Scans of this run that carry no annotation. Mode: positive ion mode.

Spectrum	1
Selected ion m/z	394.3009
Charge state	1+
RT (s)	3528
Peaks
[133.0750 999]
[142.0170 994]
[94.9740 847]
[119.0340 763]
[297.9921 741]
[151.9540 673]
[212.2710 627]
[375.9330 588]
[81.0721 586]
[148.8560 569]
$$$$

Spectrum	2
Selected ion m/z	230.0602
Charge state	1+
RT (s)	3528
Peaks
[101.1250 999]
[100.0871 975]
[201.9780 410]
[148.0871 343]
[108.9901 280]
[115.1391 272]
[69.0040 264]
[107.9660 240]
[170.1910 195]
[88.9330 175]
$$$$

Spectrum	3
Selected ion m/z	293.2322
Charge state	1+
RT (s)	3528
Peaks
[101.0291 999]
[148.9530 166]
[58.8980 128]
[123.1470 118]
[275.2180 72]
[56.9571 68]
[101.9340 62]
[233.0160 53]
[108.9821 47]
[223.0161 41]
$$$$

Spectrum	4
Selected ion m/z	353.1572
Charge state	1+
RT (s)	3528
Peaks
[99.0581 999]
[335.1160 499]
[99.9690 415]
[57.0310 295]
[83.0560 203]
[85.0170 157]
[252.9941 154]
[123.0430 142]
[164.8510 130]
[178.9891 129]
$$$$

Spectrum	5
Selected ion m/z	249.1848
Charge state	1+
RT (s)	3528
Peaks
[231.9880 999]
[101.0150 712]
[57.0190 691]
[194.1490 690]
[104.9510 595]
[162.0801 593]
[81.1090 388]
[58.9971 370]
[88.0101 295]
[99.0240 290]
$$$$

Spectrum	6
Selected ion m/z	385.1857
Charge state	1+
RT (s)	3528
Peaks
[226.0361 999]
[225.0040 889]
[244.9890 631]
[218.9901 588]
[239.1111 423]
[240.0881 413]
[221.0301 376]
[221.9731 329]
[167.0080 322]
[149.1340 263]
$$$$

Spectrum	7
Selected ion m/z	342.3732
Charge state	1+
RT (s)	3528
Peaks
[99.0540 999]
[100.0690 491]
[73.0320 376]
[91.1180 267]
[56.9430 248]
[73.9980 189]
[111.1320 150]
[54.9181 135]
[269.9130 110]
[125.1050 105]
$$$$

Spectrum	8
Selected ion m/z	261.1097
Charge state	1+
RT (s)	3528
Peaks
[159.9131 999]
[243.1841 941]
[218.9910 785]
[56.9511 666]
[215.9501 554]
[191.0861 529]
[114.0150 504]
[95.1081 503]
[187.0040 472]
[113.0370 419]
$$$$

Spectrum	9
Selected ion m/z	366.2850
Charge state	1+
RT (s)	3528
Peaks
[243.9861 999]
[226.0040 640]
[58.9520 294]
[262.1181 208]
[56.9790 167]
[243.0641 92]
[349.3110 83]
[241.9271 77]
[120.0020 73]
[235.1790 62]
$$$$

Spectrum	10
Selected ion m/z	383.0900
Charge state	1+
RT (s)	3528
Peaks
[241.8980 999]
[242.2641 646]
[215.9921 516]
[323.0070 501]
[326.8760 461]
[327.3491 444]
[126.0971 436]
[57.0060 432]
[364.9200 380]
[355.0150 332]
$$$$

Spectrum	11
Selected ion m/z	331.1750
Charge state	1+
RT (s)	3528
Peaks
[149.0051 999]
[98.9491 407]
[113.0541 170]
[100.0250 166]
[101.9911 113]
[95.1270 108]
[315.2050 101]
[314.1870 97]
[274.1350 95]
[70.9611 85]
$$$$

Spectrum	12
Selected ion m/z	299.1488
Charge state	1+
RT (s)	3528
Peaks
[281.0250 999]
[56.9510 548]
[54.9100 474]
[282.8350 469]
[283.1880 377]
[95.1250 310]
[69.0291 266]
[85.0960 262]
[81.0251 242]
[83.0260 241]
$$$$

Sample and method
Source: Homo sapiens
Acquired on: Orbitrap Eclipse
Preparation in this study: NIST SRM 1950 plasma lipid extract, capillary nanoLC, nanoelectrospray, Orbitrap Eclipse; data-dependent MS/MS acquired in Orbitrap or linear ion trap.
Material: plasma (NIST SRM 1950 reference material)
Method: MS/MS in quadrupole linear ion trap
Project: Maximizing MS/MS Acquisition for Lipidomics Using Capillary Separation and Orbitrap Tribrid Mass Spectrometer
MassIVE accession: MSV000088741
